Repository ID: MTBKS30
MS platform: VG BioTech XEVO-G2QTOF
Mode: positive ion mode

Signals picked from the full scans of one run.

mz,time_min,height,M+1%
442.166,2.49,2.9e2,-
129.055,2.49,2.6e2,-
309.094,2.49,2.5e2,-
709.214,2.49,1.7e2,-
151.042,2.49,1.6e2,-
354.092,2.50,2.4e2,-
307.096,2.50,1.4e2,-
151.037,2.50,2.5e2,-
328.104,2.50,2.4e2,-
147.066,2.50,1.5e2,-
644.161,2.50,1.5e2,-
339.200,2.50,1.4e2,-
327.101,2.51,3.0e2,-
643.167,2.51,2.2e2,-
396.118,2.51,1.8e2,-
169.048,2.52,3.3e2,-
141.959,2.52,2.9e2,-
309.090,2.52,2.1e2,-
723.173,2.52,1.3e2,-
281.154,2.52,1.2e2,-
235.059,2.52,2.6e2,-
522.199,2.52,2.4e2,-
707.187,2.52,1.9e2,-
273.066,2.52,1.6e2,-
533.122,2.52,1.3e2,-
99.081,2.52,1.2e2,-
169.976,2.53,3.0e2,-
194.119,2.53,2.0e2,-
145.048,2.53,1.9e2,-
531.120,2.53,1.7e2,-
182.983,2.54,2.5e2,-
727.214,2.54,1.4e2,-
314.072,2.54,1.3e2,-
705.172,2.54,1.2e2,-
181.083,2.54,1.4e2,-
211.099,2.54,1.3e2,-
212.066,2.55,3.3e2,-
110.019,2.55,3.0e2,-
171.991,2.55,1.9e2,-
332.134,2.55,1.4e2,-
509.254,2.55,1.1e2,-
213.076,2.56,4.7e2,-
413.088,2.56,2.5e2,-
141.956,2.56,2.1e2,-
444.188,2.56,1.9e2,-
193.053,2.56,1.6e2,-
113.059,2.56,1.2e2,-
333.071,2.56,1.1e2,-
209.153,2.56,4.6e2,-
180.101,2.56,3.9e2,-
213.071,2.56,3.4e2,-
111.020,2.56,2.6e2,-
707.173,2.56,2.3e2,-
131.049,2.56,2.2e2,-
155.069,2.56,2.0e2,-
207.066,2.56,1.9e2,-
723.181,2.56,1.6e2,-
446.150,2.56,1.5e2,-
151.112,2.56,1.4e2,-
449.164,2.57,2.8e2,-
314.176,2.57,2.7e2,-
337.095,2.57,1.7e2,-
339.159,2.57,1.3e2,-
179.033,2.58,3.7e2,-
319.140,2.58,2.6e2,-
177.053,2.58,1.9e2,-
199.060,2.58,1.9e2,-
202.950,2.58,1.8e2,-
163.072,2.58,1.6e2,-
113.964,2.58,1.2e2,-
115.074,2.59,1.1e2,-
474.111,2.60,2.8e2,-
369.082,2.60,2.0e2,-
341.087,2.60,1.7e2,-
499.147,2.60,3.2e2,-
456.136,2.60,2.0e2,-
170.080,2.60,1.7e2,-
179.040,2.60,1.4e2,-
154.991,2.60,1.4e2,-
331.180,2.60,1.3e2,-
501.139,2.60,1.3e2,-
225.149,2.60,1.2e2,-
128.948,2.60,2.8e2,-
299.115,2.60,2.7e2,-
539.188,2.60,2.2e2,-
127.075,2.60,1.6e2,-
158.001,2.60,1.2e2,-
345.139,2.60,1.2e2,-
128.951,2.61,2.9e2,-
258.131,2.61,2.4e2,-
151.075,2.61,1.6e2,-
145.087,2.61,1.5e2,-
127.037,2.61,1.2e2,-
404.223,2.63,4.4e2,-
258.136,2.63,3.2e2,-
193.071,2.63,1.9e2,-
172.097,2.63,1.6e2,-
110.021,2.65,3.0e2,-
1415.369,2.66,3.3e2,-
804.148,2.66,3.2e2,-
